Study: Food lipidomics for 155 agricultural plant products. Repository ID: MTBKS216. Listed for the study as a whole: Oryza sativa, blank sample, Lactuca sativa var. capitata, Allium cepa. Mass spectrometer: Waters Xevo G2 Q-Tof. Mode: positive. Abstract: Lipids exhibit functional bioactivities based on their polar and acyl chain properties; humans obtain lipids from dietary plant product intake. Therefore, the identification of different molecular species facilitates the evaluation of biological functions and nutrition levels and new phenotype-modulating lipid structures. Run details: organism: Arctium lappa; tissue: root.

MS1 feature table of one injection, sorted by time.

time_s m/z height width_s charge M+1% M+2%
568 682.659 3.7e2 2 - - -
568 1360.306 6.6e2 2 - - -
568 279.156 3.5e2 3 - - -
568 1348.293 3.4e2 4 - - -
569 712.481 5.0e2 5 - - -
569 575.505 3.1e2 4 - - -
569 782.573 2.9e2 1 - - -
569 713.504 5.2e2 1 - - -
569 1331.262 5.0e2 5 - - -
569 688.490 5.2e2 8 - - -
569 871.573 3.6e2 4 - - -
569 723.664 3.5e2 2 - - -
570 128.101 3.4e2 1 - - -
570 241.199 6.4e2 2 - - -
570 1361.305 3.5e2 1 - - -
570 338.347 3.2e2 3 - - -
570 994.869 5.3e2 4 - - -
570 167.034 4.4e2 7 - - -
570 1424.427 3.3e2 2 - - -
571 151.124 4.9e2 3 - - -
571 995.906 3.5e2 2 - - -
571 1426.412 3.4e2 1 - - -
571 713.493 3.3e2 3 - - -
571 708.668 2.9e2 2 - - -
571 125.108 3.6e2 3 - - -
572 149.020 6.2e2 1 - - -
572 691.525 3.1e2 3 - - -
572 139.124 5.7e2 3 - - -
572 1427.384 5.1e2 2 - - -
572 697.482 3.4e2 5 - - -
572 994.899 4.4e2 5 - - -
573 169.132 8.9e2 3 - - -
573 392.277 3.4e2 1 - - -
573 129.105 5.9e2 2 - - -
573 719.460 4.4e2 4 - - -
573 149.024 7.5e2 4 - - -
573 1425.381 3.4e2 2 - - -
574 758.549 3.3e2 4 - - -
574 691.511 5.4e2 4 - - -
574 996.917 4.3e2 1 - - -
574 157.094 3.6e2 1 - - -
574 128.105 3.4e2 3 - - -
575 147.926 4.5e2 1 - - -
575 872.585 3.0e2 3 - - -
575 715.517 4.8e2 3 - - -
575 1010.906 3.6e2 2 - - -
575 758.575 2.8e2 3 - - -
575 419.317 3.8e2 2 - - -
575 111.093 2.8e2 7 - - -
576 782.567 5.0e2 2 - - -
576 1024.922 3.2e2 7 - - -
576 712.498 5.8e2 3 - - -
576 688.506 4.1e2 3 - - -
576 279.163 3.5e2 3 - - -
576 169.132 7.6e2 3 - - -
576 177.053 3.2e2 2 - - -
576 129.095 2.7e2 2 - - -
577 956.845 2.7e2 2 - - -
578 188.960 7.6e2 4 - - -
578 171.146 5.8e2 3 - - -
578 279.158 4.4e2 5 - - -
578 713.497 2.9e2 8 - - -
578 125.105 2.8e2 2 - - -
578 149.927 3.4e2 3 - - -
578 392.289 6.2e2 1 - - -
578 696.673 4.0e2 2 - - -
578 871.548 3.0e2 2 - - -
578 183.143 2.9e2 3 - - -
579 209.082 3.7e2 1 - - -
579 717.510 3.0e2 3 - - -
579 338.351 2.9e2 2 - - -
579 695.470 4.4e2 3 - - -
579 155.110 3.1e2 2 - - -
580 171.153 3.4e2 2 - - -
580 149.027 4.9e2 3 - - -
580 714.479 5.3e2 2 - - -
580 944.834 3.7e2 2 - - -
581 575.504 3.6e2 2 - - -
581 183.141 4.2e2 1 - - -
581 690.502 8.4e2 9 - - -
581 241.203 4.2e2 3 - - -
581 716.515 3.4e2 2 - - -
582 536.438 5.6e2 1 - - -
582 691.520 4.4e2 2 - - -
582 209.081 3.2e2 1 - - -
582 167.034 5.4e2 3 - - -
582 207.156 3.0e2 3 - - -
583 198.149 3.3e2 1 - - -
583 129.102 2.7e2 8 - - -
583 712.499 8.4e2 3 - - -
583 714.519 7.7e2 3 - - -
583 719.464 3.5e2 4 - - -
583 910.821 3.3e2 1 - - -
583 758.565 2.9e2 1 - - -
584 908.828 7.9e2 1 - - -
584 149.025 4.8e2 2 - - -
584 338.340 3.5e2 3 - - -
584 695.469 3.6e2 2 - - -
584 713.497 3.1e2 2 - - -
584 111.091 3.3e2 5 - - -
584 949.845 3.1e2 2 - - -
585 125.107 3.6e2 1 - - -
585 910.847 2.9e2 2 - - -
585 188.959 8.0e2 4 - - -
585 712.485 4.4e2 2 - - -
585 171.148 3.5e2 2 - - -
585 717.444 3.0e2 5 - - -
585 149.021 6.7e2 4 - - -
585 908.803 6.5e2 2 - - -
585 139.121 4.0e2 2 - - -
585 167.038 4.0e2 2 - - -
585 155.116 3.5e2 1 - - -
585 279.155 3.0e2 4 - - -
586 188.951 6.3e2 2 - - -
586 436.334 2.9e2 1 - - -
586 714.510 8.9e2 6 - - -
586 169.129 3.9e2 2 - - -
586 139.039 2.8e2 2 - - -
586 982.895 2.8e2 6 - - -
587 241.201 6.6e2 4 - - -
587 983.866 2.8e2 1 - - -
587 712.492 6.7e2 3 - - -
587 715.509 6.5e2 2 - - -
587 129.100 3.9e2 5 - - -
587 713.505 3.8e2 3 - - -
587 171.151 3.7e2 2 - - -
587 1389.288 3.2e2 2 - - -
588 970.889 4.4e2 3 - - -
588 712.507 3.9e2 2 - - -
588 691.519 4.6e2 3 - - -
588 908.823 3.1e2 3 - - -
588 151.123 2.9e2 2 - - -
588 392.294 5.2e2 2 - - -
589 695.462 6.5e2 5 - - -
589 169.134 4.7e2 2 - - -
589 392.280 3.3e2 3 - - -
589 188.959 8.7e2 2 - - -
589 409.378 5.8e2 2 - - -
589 688.486 3.6e2 1 1 56 -
589 996.910 2.8e2 4 - - -
590 691.506 5.1e2 2 - - -
590 188.963 3.9e2 2 - - -
590 871.570 3.6e2 1 - - -
590 713.482 3.1e2 3 - - -
590 758.560 3.9e2 1 - - -
590 167.036 7.4e2 2 - - -
591 716.519 4.2e2 5 - - -
591 782.560 2.9e2 1 - - -
591 198.159 2.8e2 3 - - -
591 695.441 3.8e2 2 - - -
592 169.128 4.9e2 3 - - -
592 997.882 6.5e2 2 - - -
592 279.160 3.2e2 4 - - -
592 129.105 3.5e2 2 - - -
592 118.087 3.3e2 2 - - -
592 719.473 3.1e2 1 - - -
593 575.509 5.3e2 2 - - -
593 696.475 2.9e2 1 - - -
594 183.150 6.8e2 1 - - -
594 147.936 5.7e2 2 - - -
594 712.493 5.3e2 3 - - -
594 128.105 4.0e2 5 - - -
594 427.384 3.4e2 4 - - -
594 151.127 3.0e2 1 - - -
594 715.498 6.4e2 6 - - -
594 1501.432 5.4e2 1 - - -
594 688.498 4.0e2 2 - - -
594 1499.411 2.8e2 2 - - -
594 720.472 3.5e2 2 - - -
594 719.459 2.9e2 2 - - -
594 190.952 5.5e2 2 - - -
594 241.203 4.8e2 3 - - -
594 167.036 4.4e2 3 - - -
595 690.514 7.5e2 2 - - -
596 169.133 6.5e2 3 - - -
596 697.492 3.2e2 4 - - -
596 217.106 2.8e2 2 - - -
596 719.475 3.6e2 2 - - -
596 413.267 3.2e2 1 - - -
596 691.502 2.8e2 2 - - -
597 199.163 3.1e2 2 - - -
597 758.572 2.9e2 2 - - -
597 125.107 7.6e2 1 - - -
597 599.491 3.1e2 2 - - -
597 695.454 7.0e2 1 - - -
597 780.556 4.8e2 1 - - -
597 871.576 4.0e2 2 1 83 -
597 782.563 3.1e2 3 - - -
598 169.133 8.0e2 5 - - -
598 190.957 7.5e2 2 - - -
598 690.505 8.7e2 3 - - -
598 715.508 5.2e2 5 1 65 -
598 171.140 4.0e2 3 - - -
598 128.109 3.6e2 4 - - -
598 717.424 2.9e2 2 - - -
599 427.380 3.1e2 3 - - -
599 718.532 3.0e2 2 - - -
599 696.485 2.8e2 2 - - -
599 338.338 6.0e2 3 - - -
599 199.171 2.8e2 4 - - -
